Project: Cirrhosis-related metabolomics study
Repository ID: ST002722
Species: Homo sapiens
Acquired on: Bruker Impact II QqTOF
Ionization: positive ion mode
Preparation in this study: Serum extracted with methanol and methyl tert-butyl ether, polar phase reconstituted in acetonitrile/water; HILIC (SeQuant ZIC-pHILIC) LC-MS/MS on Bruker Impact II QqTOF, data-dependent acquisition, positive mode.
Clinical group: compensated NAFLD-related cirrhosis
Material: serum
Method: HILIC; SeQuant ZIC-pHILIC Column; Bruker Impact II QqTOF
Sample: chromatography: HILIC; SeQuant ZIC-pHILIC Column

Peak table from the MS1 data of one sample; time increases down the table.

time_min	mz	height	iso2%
19.22	311.207	7.2e2	-
19.23	116.991	4.7e2	-
19.23	175.033	7.8e2	-
19.29	177.013	5.9e2	-
19.32	187.000	6.4e2	-
19.32	329.218	4.7e2	-
19.34	217.044	5.4e2	-
19.34	159.003	5.0e2	-
19.37	175.034	6.4e2	-
19.45	187.001	5.5e2	-
19.46	125.076	5.0e2	-
19.47	155.980	1.3e3	-
19.60	173.991	7.9e2	-
19.60	116.991	4.4e2	-
19.62	140.073	1.2e3	-
19.66	125.076	5.7e2	-
19.69	175.125	6.3e2	-
19.72	147.118	4.2e2	-
19.76	177.014	4.6e2	-
19.79	116.991	6.1e2	-
19.80	173.991	6.8e2	-
19.83	246.212	7.2e2	-
19.83	175.126	6.3e2	-
19.86	175.033	7.8e2	-
19.90	159.002	7.4e2	-
19.90	116.990	6.6e2	-
19.92	173.991	5.7e2	-
19.94	177.012	6.1e2	-
19.97	315.239	8.7e2	-
19.97	305.973	5.5e2	-
19.97	175.125	5.0e2	-
19.97	329.218	4.2e2	-
19.98	311.207	8.4e2	-
20.00	159.002	5.9e2	-
20.01	163.023	4.9e2	-
20.04	246.215	7.7e2	-
20.04	217.044	7.4e2	-
20.06	246.211	5.6e2	-
20.08	73.068	4.3e2	-
20.10	147.118	4.8e2	-
20.11	159.002	6.7e2	-
20.11	329.218	5.5e2	-
20.14	163.023	4.7e2	-
20.16	125.076	4.7e2	-
20.19	173.990	6.3e2	-
20.23	175.125	4.6e2	-
20.27	177.013	7.5e2	-
20.36	125.076	4.7e2	-
20.38	246.212	6.3e2	-
20.39	173.991	6.4e2	-
20.41	329.217	5.8e2	-
20.41	132.107	4.9e2	-
20.41	116.991	7.9e2	-
20.41	305.973	3.9e2	-
20.44	217.044	7.3e2	-
20.44	246.213	5.4e2	-
20.45	163.024	6.0e2	-
20.51	125.075	4.6e2	-
20.54	177.013	5.6e2	-
20.56	329.218	4.6e2	-
20.57	305.972	5.5e2	-
20.58	163.024	6.8e2	-
20.59	311.207	8.4e2	-
20.66	246.213	8.7e2	-
20.68	116.990	6.1e2	-
20.68	217.044	6.9e2	-
20.69	177.013	6.8e2	-
20.72	173.990	6.6e2	-
20.72	329.217	4.9e2	-
20.74	175.125	5.6e2	-
20.77	219.059	4.6e2	-
20.78	132.107	6.2e2	-
20.78	177.012	4.9e2	-
20.80	246.212	7.5e2	-
20.87	163.024	7.6e2	-
20.87	125.077	5.2e2	-
20.87	217.045	7.5e2	-
20.90	175.033	7.9e2	-
20.92	305.974	6.3e2	-
20.97	217.044	7.3e2	-
20.98	173.991	6.3e2	-
20.98	217.046	5.2e2	-
21.00	116.075	4.3e2	-
21.04	246.212	7.1e2	-
21.04	125.076	5.5e2	-
21.04	116.991	6.2e2	-
21.05	315.238	9.2e2	-
21.06	305.973	5.6e2	-
21.09	217.043	6.1e2	-
21.14	163.024	7.3e2	-
21.14	140.074	8.4e2	-
21.17	177.013	8.7e2	-
21.20	305.975	6.2e2	-
21.20	329.218	6.0e2	-
21.22	311.207	1.0e3	-
21.23	246.212	6.2e2	-
21.28	73.068	4.9e2	-
21.30	173.991	6.2e2	-
21.32	163.025	5.3e2	-
21.32	329.219	4.7e2	-
